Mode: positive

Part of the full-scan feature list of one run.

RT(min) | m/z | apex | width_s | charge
3.97 | 757.156 | 2.4e2 | 3 | -
3.99 | 291.167 | 8.6e1 | 3 | -
4.00 | 595.124 | 5.4e2 | 4 | 1
4.01 | 337.042 | 1.5e2 | 4 | 1
4.03 | 652.761 | 1.4e2 | 3 | 2
4.04 | 561.004 | 7.9e1 | 5 | -
4.05 | 245.182 | 1.7e2 | 4 | -
4.06 | 566.119 | 2.5e3 | 3 | 1
4.06 | 547.111 | 1.9e2 | 3 | 1
4.08 | 727.155 | 2.5e2 | 3 | 1
4.08 | 340.055 | 9.8e2 | 3 | -
4.08 | 729.989 | 2.0e2 | 4 | -
4.08 | 787.168 | 1.3e2 | 3 | -
4.08 | 677.086 | 1.1e2 | 2 | -
4.09 | 437.969 | 1.0e2 | 4 | -
4.09 | 433.989 | 9.9e1 | 4 | -
4.11 | 448.079 | 1.1e2 | 3 | -
4.12 | 449.072 | 2.8e3 | 2 | -
4.12 | 450.085 | 9.7e2 | 3 | 1
4.12 | 431.076 | 1.1e2 | 3 | -
4.15 | 618.030 | 8.3e1 | 4 | -
4.16 | 565.089 | 6.6e3 | 2 | -
4.16 | 566.119 | 3.9e3 | 4 | 1
4.16 | 547.110 | 4.5e2 | 4 | 1
4.16 | 1129.209 | 2.0e2 | 3 | 1
4.16 | 1693.300 | 1.5e2 | 3 | 1
4.17 | 1182.116 | 1.1e2 | 2 | 1
4.18 | 587.104 | 8.3e1 | 4 | -
4.19 | 181.049 | 8.3e1 | 2 | -
4.21 | 595.129 | 4.5e2 | 4 | -
4.22 | 757.160 | 8.1e1 | 5 | -
4.22 | 634.175 | 7.8e1 | 3 | -
4.26 | 236.168 | 6.1e2 | 2 | -
4.28 | 617.112 | 1.0e2 | 7 | -
4.29 | 596.126 | 5.8e3 | 4 | 1
4.29 | 433.089 | 6.9e2 | 3 | 1
4.29 | 597.368 | 2.2e2 | 2 | -
4.29 | 596.678 | 2.2e2 | 2 | -
4.29 | 649.034 | 1.9e2 | 5 | -
4.29 | 1242.131 | 1.8e2 | 4 | 1
4.29 | 598.856 | 1.3e2 | 4 | -
4.29 | 1783.316 | 1.1e2 | 3 | 1
4.29 | 1189.216 | 9.1e1 | 3 | -
4.29 | 595.698 | 8.9e1 | 3 | -
4.29 | 1837.246 | 8.4e1 | 3 | -
4.30 | 648.031 | 2.0e2 | 5 | -
4.34 | 480.193 | 9.6e2 | 3 | 1
4.39 | 757.135 | 7.9e3 | 3 | 1
4.39 | 565.117 | 4.9e2 | 3 | -
4.39 | 179.068 | 1.4e2 | 2 | 1
4.40 | 771.155 | 8.8e1 | 4 | -
4.41 | 787.144 | 6.8e3 | 3 | 1
4.42 | 626.134 | 5.1e3 | 4 | 1
4.42 | 482.208 | 5.3e2 | 3 | 1
4.42 | 463.096 | 3.1e2 | 3 | -
4.42 | 626.720 | 1.8e2 | 3 | -
4.42 | 678.039 | 1.4e2 | 4 | -
4.42 | 1411.250 | 1.3e2 | 2 | 1
4.42 | 679.044 | 1.2e2 | 4 | 1
4.42 | 1302.150 | 1.0e2 | 2 | 1
4.42 | 819.137 | 9.5e1 | 6 | -
4.42 | 624.115 | 8.5e1 | 3 | -
4.43 | 626.139 | 4.4e3 | 4 | 1
4.43 | 647.116 | 8.8e1 | 4 | -
4.44 | 819.125 | 8.4e1 | 4 | -
4.45 | 579.131 | 1.2e2 | 5 | 1
4.46 | 480.194 | 8.2e2 | 4 | -
4.50 | 158.963 | 9.5e1 | 27 | -
4.50 | 771.149 | 8.8e1 | 3 | 1
4.51 | 482.209 | 4.1e2 | 3 | 1
4.51 | 801.164 | 1.4e2 | 2 | -
4.51 | 483.207 | 1.1e2 | 5 | -
4.52 | 683.094 | 2.1e3 | 3 | 1
4.52 | 653.089 | 3.0e2 | 3 | 1
4.53 | 715.075 | 1.1e2 | 3 | -
4.53 | 579.137 | 9.9e1 | 4 | -
4.53 | 682.088 | 9.0e1 | 3 | -
4.54 | 279.161 | 1.1e2 | 3 | -
4.56 | 433.086 | 1.1e3 | 3 | 1
4.58 | 757.147 | 2.5e2 | 3 | -
4.58 | 787.145 | 1.5e2 | 5 | -
4.62 | 347.152 | 1.4e2 | 3 | -
4.63 | 581.117 | 1.9e2 | 4 | -
4.64 | 339.055 | 4.4e2 | 4 | -
4.64 | 639.111 | 1.1e2 | 3 | -
4.65 | 503.158 | 1.2e3 | 3 | 1
4.65 | 669.121 | 3.8e2 | 4 | 1
4.65 | 311.114 | 3.8e2 | 3 | 1
4.65 | 323.114 | 2.6e2 | 3 | -
4.65 | 538.195 | 2.1e2 | 4 | 1
4.65 | 593.107 | 1.1e2 | 5 | -
4.65 | 543.148 | 9.7e1 | 2 | -
4.66 | 757.140 | 5.2e2 | 3 | 1
4.66 | 341.123 | 2.9e2 | 3 | -
4.66 | 520.164 | 1.3e2 | 4 | -
4.67 | 609.140 | 1.0e2 | 4 | -
4.68 | 787.151 | 2.4e2 | 3 | 1
4.68 | 577.115 | 8.5e1 | 5 | 1
4.68 | 147.045 | 3.1e2 | 3 | -
4.68 | 165.056 | 8.2e1 | 2 | -
4.69 | 331.139 | 1.4e2 | 3 | -
4.71 | 465.104 | 9.1e1 | 3 | -
4.72 | 463.094 | 1.0e3 | 3 | -
4.73 | 448.072 | 8.7e1 | 5 | -
4.74 | 449.075 | 2.1e3 | 3 | -
4.74 | 450.084 | 6.6e2 | 3 | -
4.74 | 448.078 | 1.0e2 | 4 | -
4.74 | 655.140 | 1.6e2 | 4 | -
4.75 | 339.060 | 1.9e2 | 3 | -
4.76 | 479.089 | 5.1e2 | 3 | -
4.76 | 625.135 | 7.9e1 | 4 | -
4.80 | 577.115 | 1.1e2 | 4 | -
4.81 | 577.123 | 1.0e2 | 6 | 1
4.82 | 595.123 | 9.6e1 | 5 | 1
4.84 | 147.045 | 1.6e2 | 3 | -
4.84 | 823.140 | 8.1e1 | 4 | -
4.85 | 802.166 | 4.6e3 | 3 | 1
4.85 | 742.148 | 3.3e3 | 3 | 1
4.85 | 177.051 | 9.6e1 | 3 | 1
4.86 | 493.102 | 7.4e2 | 3 | 1
4.86 | 1571.280 | 7.8e1 | 3 | -
4.86 | 745.144 | 7.7e1 | 3 | -
4.87 | 332.072 | 1.7e2 | 3 | 1
4.88 | 771.122 | 1.2e4 | 2 | -
4.88 | 772.152 | 7.4e3 | 4 | 1
4.88 | 1541.278 | 1.3e2 | 4 | 1
4.88 | 793.133 | 1.0e2 | 5 | -
4.89 | 825.066 | 1.2e2 | 4 | 1
4.89 | 824.061 | 1.2e2 | 3 | -
4.90 | 347.062 | 1.2e2 | 3 | -
4.91 | 655.138 | 4.6e2 | 3 | 1
4.93 | 301.064 | 1.0e2 | 3 | -
4.95 | 515.122 | 3.0e2 | 3 | -
4.96 | 567.133 | 9.7e1 | 3 | -
4.96 | 579.131 | 5.4e2 | 3 | 1
4.99 | 671.142 | 1.4e2 | 6 | -
5.00 | 700.138 | 9.7e1 | 3 | 1
5.03 | 639.146 | 3.8e3 | 3 | 1
5.03 | 569.279 | 1.6e2 | 3 | 2
5.03 | 565.122 | 7.7e1 | 3 | -
5.06 | 655.145 | 1.0e2 | 3 | 1
5.07 | 609.141 | 1.1e3 | 3 | 1
5.10 | 577.118 | 8.8e2 | 3 | 1
5.12 | 625.134 | 4.7e2 | 3 | 1
5.12 | 317.016 | 1.7e2 | 4 | -
5.12 | 741.147 | 1.4e3 | 3 | 1
5.12 | 317.019 | 1.6e2 | 4 | -
5.15 | 801.165 | 2.8e2 | 3 | -
5.15 | 787.149 | 2.2e2 | 3 | 1
5.16 | 771.155 | 9.3e2 | 4 | 1
5.18 | 639.151 | 8.6e1 | 4 | -
5.20 | 503.166 | 7.9e1 | 3 | -
5.21 | 433.089 | 5.9e2 | 3 | 1
5.23 | 209.150 | 1.4e2 | 3 | -
5.23 | 353.070 | 5.7e2 | 3 | -
5.26 | 859.122 | 1.0e3 | 3 | 1
5.29 | 985.182 | 3.2e3 | 3 | 1
5.29 | 494.094 | 2.7e3 | 3 | -
5.29 | 495.111 | 9.0e2 | 4 | -
5.29 | 496.106 | 2.0e2 | 3 | -
5.29 | 331.067 | 1.7e2 | 4 | -
5.29 | 1038.085 | 1.2e2 | 4 | 1
5.30 | 492.094 | 1.8e2 | 4 | -
5.30 | 757.136 | 1.3e2 | 3 | -
5.31 | 955.176 | 3.7e2 | 3 | -
5.32 | 829.117 | 1.6e2 | 6 | 1
5.33 | 463.091 | 2.0e3 | 3 | 1
5.33 | 214.175 | 3.0e2 | 4 | 1
5.34 | 507.082 | 1.2e2 | 3 | 1
5.34 | 845.144 | 1.7e2 | 3 | 1
5.34 | 416.247 | 7.8e1 | 4 | -
5.35 | 191.141 | 1.5e2 | 3 | -
5.35 | 133.104 | 1.1e2 | 3 | -
5.35 | 393.168 | 1.0e2 | 3 | -
5.39 | 835.205 | 7.9e1 | 4 | -
5.47 | 659.151 | 1.6e2 | 3 | 1
5.49 | 158.963 | 1.0e2 | 46 | -
5.50 | 831.165 | 6.5e2 | 3 | 1
5.51 | 493.103 | 7.3e2 | 4 | 1
5.52 | 771.154 | 2.6e2 | 3 | 1
5.52 | 745.151 | 1.1e2 | 5 | -
5.53 | 689.155 | 1.4e3 | 3 | 1
5.53 | 719.165 | 1.0e3 | 3 | 1
5.53 | 515.120 | 3.3e2 | 4 | 1
5.53 | 754.199 | 1.7e2 | 3 | -
5.53 | 759.146 | 1.0e2 | 3 | -
5.56 | 801.163 | 3.8e2 | 3 | 1
5.56 | 715.142 | 9.3e1 | 3 | -
5.64 | 659.152 | 2.9e2 | 3 | 1
5.65 | 719.166 | 1.9e2 | 3 | -
5.66 | 599.265 | 9.2e1 | 3 | -
5.67 | 771.185 | 8.8e1 | 3 | 1
5.67 | 801.163 | 5.8e2 | 3 | 1
5.69 | 567.133 | 2.2e2 | 3 | 1
5.71 | 741.148 | 1.6e2 | 4 | -
5.72 | 689.157 | 1.7e3 | 3 | 1
5.75 | 771.157 | 2.7e2 | 4 | 1
5.78 | 411.016 | 3.2e2 | 3 | -
5.80 | 579.097 | 1.7e2 | 3 | 1
5.80 | 271.183 | 7.9e1 | 2 | -
5.83 | 557.128 | 3.3e2 | 3 | 1
6.02 | 158.962 | 1.1e2 | 40 | -
6.05 | 699.139 | 4.7e2 | 3 | 1
6.06 | 775.149 | 8.3e1 | 4 | -
6.08 | 659.150 | 1.6e2 | 4 | -
6.14 | 689.156 | 3.3e2 | 6 | 1
6.28 | 689.156 | 2.4e2 | 3 | 1
6.28 | 287.045 | 1.7e2 | 3 | -
6.31 | 430.102 | 9.1e1 | 3 | -
6.33 | 481.286 | 1.1e2 | 3 | -
6.34 | 669.136 | 1.1e2 | 4 | 1
6.40 | 761.169 | 2.0e3 | 3 | 1
6.40 | 557.127 | 8.5e2 | 3 | 1
6.40 | 796.204 | 4.9e2 | 3 | 1
6.40 | 801.160 | 3.1e2 | 3 | 1
6.40 | 824.233 | 8.3e1 | 2 | -
6.41 | 547.253 | 7.7e1 | 3 | -
6.49 | 419.073 | 9.4e1 | 4 | 1
6.61 | 549.274 | 1.1e2 | 4 | 1
6.98 | 158.962 | 1.2e2 | 57 | -
6.99 | 599.267 | 1.1e2 | 3 | -
7.02 | 497.114 | 1.7e2 | 3 | 1
7.08 | 332.069 | 3.7e2 | 4 | 1
7.08 | 714.011 | 9.2e1 | 3 | 1
7.11 | 527.120 | 8.2e2 | 4 | 1
7.15 | 301.059 | 2.2e2 | 3 | 1
7.15 | 679.387 | 1.7e2 | 3 | -
7.15 | 708.321 | 8.5e1 | 2 | -
7.15 | 311.208 | 8.3e1 | 4 | -
7.16 | 710.317 | 1.2e3 | 3 | -
7.16 | 275.183 | 1.2e3 | 2 | -
7.16 | 351.194 | 9.4e2 | 2 | -
7.16 | 711.320 | 8.9e2 | 3 | -
7.16 | 293.196 | 8.8e2 | 3 | 1
7.16 | 713.324 | 4.8e2 | 3 | 1
7.16 | 195.133 | 3.7e2 | 5 | 1
7.16 | 276.196 | 3.4e2 | 3 | -
7.16 | 681.369 | 2.6e2 | 3 | -
7.16 | 352.202 | 2.5e2 | 4 | 1
7.16 | 364.118 | 2.2e2 | 4 | -
7.16 | 505.321 | 1.7e2 | 4 | -
7.16 | 149.133 | 1.6e2 | 4 | -
7.16 | 367.170 | 1.0e2 | 3 | -
7.16 | 257.184 | 1.0e2 | 3 | -
7.16 | 235.163 | 8.8e1 | 4 | -
7.16 | 213.144 | 8.2e1 | 4 | -
7.17 | 385.136 | 9.7e1 | 3 | -
7.17 | 266.056 | 8.7e1 | 4 | -
7.20 | 497.112 | 1.1e2 | 2 | 1
7.30 | 527.119 | 5.3e2 | 4 | 1
7.36 | 158.963 | 1.2e2 | 28 | -
7.52 | 147.118 | 1.1e2 | 3 | -
7.53 | 165.127 | 1.4e2 | 4 | -
7.53 | 323.066 | 8.0e1 | 2 | -
7.59 | 196.138 | 1.2e2 | 3 | -
7.59 | 266.055 | 1.2e2 | 6 | -
7.59 | 625.428 | 1.1e2 | 3 | 1
7.59 | 366.134 | 1.0e2 | 5 | -
7.59 | 348.260 | 1.0e2 | 3 | -
7.59 | 714.345 | 1.7e3 | 3 | -
7.59 | 715.351 | 1.4e3 | 3 | 1
7.59 | 353.209 | 1.2e3 | 4 | -
7.59 | 295.210 | 1.1e3 | 3 | -
7.59 | 277.203 | 7.2e2 | 4 | -
7.59 | 195.131 | 6.4e2 | 3 | -
7.59 | 685.398 | 4.0e2 | 3 | 1
7.59 | 507.338 | 3.5e2 | 4 | 1
7.59 | 683.419 | 3.1e2 | 3 | 1
7.59 | 354.217 | 3.0e2 | 3 | -
7.59 | 719.353 | 2.9e2 | 3 | 1
7.59 | 296.219 | 2.9e2 | 3 | -
7.59 | 213.145 | 2.4e2 | 4 | -
7.59 | 149.133 | 2.4e2 | 4 | -
7.59 | 489.326 | 1.6e2 | 3 | 1
7.59 | 385.149 | 1.6e2 | 4 | -
7.59 | 177.125 | 1.6e2 | 3 | -
7.59 | 712.345 | 1.3e2 | 4 | -
7.59 | 159.118 | 1.2e2 | 4 | -
7.59 | 607.415 | 1.2e2 | 4 | 1
7.59 | 369.184 | 1.1e2 | 3 | -
7.59 | 387.147 | 1.0e2 | 5 | -
7.59 | 713.356 | 9.5e1 | 4 | -
7.59 | 133.103 | 8.4e1 | 4 | -
7.59 | 1098.457 | 8.2e1 | 4 | 1
7.59 | 135.119 | 8.1e1 | 4 | -
7.60 | 278.210 | 1.8e2 | 5 | -
7.60 | 307.077 | 1.2e2 | 5 | 1
7.60 | 1097.463 | 8.1e1 | 4 | 1
7.69 | 483.205 | 4.1e2 | 4 | -
7.69 | 279.082 | 1.5e2 | 5 | -
7.69 | 162.135 | 1.2e2 | 3 | -
7.69 | 237.139 | 8.6e1 | 2 | -
7.70 | 482.201 | 7.6e2 | 3 | -
7.70 | 161.129 | 5.6e2 | 4 | -
7.70 | 197.150 | 2.6e2 | 4 | 1
7.70 | 453.251 | 2.0e2 | 4 | 1
7.70 | 180.146 | 1.7e2 | 4 | 1
7.70 | 271.078 | 1.5e2 | 5 | -
7.70 | 487.209 | 9.0e1 | 3 | -
7.70 | 269.076 | 1.9e2 | 4 | -
7.70 | 238.059 | 1.6e2 | 5 | -
7.70 | 484.218 | 1.0e2 | 4 | -
7.92 | 257.220 | 1.2e2 | 5 | -
7.92 | 602.315 | 1.1e2 | 4 | -
7.93 | 602.306 | 9.4e1 | 5 | -
7.93 | 505.248 | 7.8e1 | 4 | -
7.95 | 549.268 | 8.7e2 | 4 | 1
7.95 | 607.266 | 1.9e2 | 5 | 1
7.95 | 283.235 | 1.1e2 | 5 | -
7.96 | 567.278 | 4.1e2 | 4 | 1
7.96 | 638.195 | 2.1e2 | 4 | 1
7.96 | 301.242 | 2.1e2 | 5 | 1
7.96 | 531.263 | 1.9e2 | 5 | 1
7.97 | 567.281 | 4.0e2 | 5 | 1
9.10 | 388.164 | 5.3e2 | 5 | 1
9.10 | 433.220 | 8.5e1 | 7 | -
9.11 | 387.153 | 1.7e3 | 4 | -
9.11 | 404.186 | 3.9e2 | 4 | 1
9.11 | 409.140 | 3.9e2 | 5 | 1
9.11 | 105.074 | 2.6e2 | 5 | 1
9.11 | 790.322 | 2.0e2 | 4 | 1
9.11 | 795.271 | 2.0e2 | 4 | 1
9.11 | 474.221 | 1.9e2 | 4 | -
9.11 | 418.200 | 1.8e2 | 8 | -
9.11 | 121.068 | 1.6e2 | 4 | -
9.11 | 466.194 | 1.6e2 | 4 | -
9.11 | 486.067 | 8.1e1 | 5 | -
9.12 | 267.114 | 1.4e2 | 4 | -
9.12 | 425.112 | 1.1e2 | 5 | -
9.12 | 281.094 | 9.5e1 | 5 | -
9.12 | 432.214 | 3.0e2 | 8 | -
9.16 | 288.279 | 8.4e1 | 5 | -
9.23 | 158.965 | 1.0e2 | 7 | -
10.06 | 460.247 | 1.7e2 | 5 | -
10.06 | 415.190 | 1.6e2 | 5 | -
10.17 | 337.223 | 1.0e2 | 5 | 1
10.26 | 337.226 | 1.0e2 | 5 | -
10.31 | 699.306 | 4.5e2 | 5 | 1
10.31 | 694.349 | 2.5e2 | 6 | 1
10.31 | 497.279 | 2.0e2 | 5 | 1
10.31 | 659.317 | 1.8e2 | 5 | -
10.31 | 730.233 | 1.7e2 | 5 | 1
10.31 | 367.129 | 1.0e2 | 6 | 2
10.31 | 261.215 | 9.6e1 | 6 | -
10.32 | 353.252 | 4.9e2 | 5 | 1
10.43 | 476.248 | 2.6e2 | 5 | 1
10.48 | 518.290 | 1.1e3 | 5 | 1
10.48 | 520.252 | 1.8e2 | 5 | -
10.58 | 699.303 | 1.3e3 | 6 | 1
10.58 | 694.349 | 6.8e2 | 6 | 1
10.58 | 705.279 | 2.2e2 | 4 | 2
10.58 | 704.280 | 1.4e2 | 5 | 2
10.58 | 708.363 | 1.1e2 | 5 | -
10.58 | 659.319 | 9.3e1 | 5 | -
10.58 | 677.328 | 9.2e1 | 6 | -
10.59 | 353.248 | 1.1e3 | 5 | 1
10.59 | 700.306 | 4.9e2 | 6 | -
10.59 | 730.230 | 3.4e2 | 6 | 1
10.59 | 261.213 | 2.2e2 | 6 | 1
10.59 | 497.281 | 1.4e2 | 5 | -
10.59 | 515.289 | 1.2e2 | 5 | -
10.59 | 1375.606 | 1.1e2 | 5 | 1
10.59 | 367.128 | 1.0e2 | 6 | 2
10.59 | 659.312 | 1.0e2 | 4 | -
10.59 | 1043.430 | 8.0e1 | 5 | 2
10.60 | 335.242 | 1.9e2 | 5 | -
10.60 | 367.131 | 1.2e2 | 5 | -
10.60 | 673.255 | 7.9e1 | 6 | -
10.60 | 335.245 | 1.8e2 | 4 | 1
10.66 | 476.246 | 8.8e2 | 6 | 1
10.71 | 540.279 | 7.7e1 | 6 | -
10.72 | 518.286 | 2.2e3 | 6 | 1
10.72 | 492.243 | 1.1e2 | 4 | -
10.72 | 540.270 | 8.3e1 | 5 | -
10.72 | 158.963 | 7.8e1 | 25 | -
10.79 | 520.239 | 1.8e2 | 5 | -
10.96 | 277.204 | 7.0e2 | 7 | 1
10.96 | 577.237 | 1.5e2 | 6 | 1
11.12 | 505.225 | 1.1e2 | 7 | 1
11.13 | 333.229 | 3.7e2 | 7 | 1
11.13 | 527.201 | 9.3e1 | 7 | -
11.20 | 478.263 | 6.5e2 | 6 | 1
11.20 | 479.264 | 2.0e2 | 4 | 1
11.26 | 520.301 | 2.3e3 | 7 | 1
11.26 | 542.287 | 8.8e1 | 5 | 1
11.28 | 635.162 | 7.7e1 | 7 | 1
11.29 | 579.244 | 2.5e2 | 6 | 1
11.34 | 353.253 | 2.2e2 | 7 | 1
11.34 | 537.269 | 1.7e2 | 8 | -
11.35 | 497.278 | 8.6e1 | 6 | -
11.37 | 523.254 | 8.6e1 | 6 | -
11.43 | 701.321 | 8.4e1 | 8 | -
11.45 | 487.214 | 6.7e2 | 7 | 1
11.45 | 469.206 | 3.4e2 | 8 | -
11.45 | 505.228 | 1.2e2 | 6 | -
11.45 | 1009.424 | 9.9e1 | 6 | 1
11.45 | 460.257 | 8.7e1 | 7 | -
11.46 | 333.228 | 3.9e2 | 7 | 1
11.46 | 982.461 | 2.3e2 | 5 | 1
11.46 | 527.206 | 2.1e2 | 7 | 1
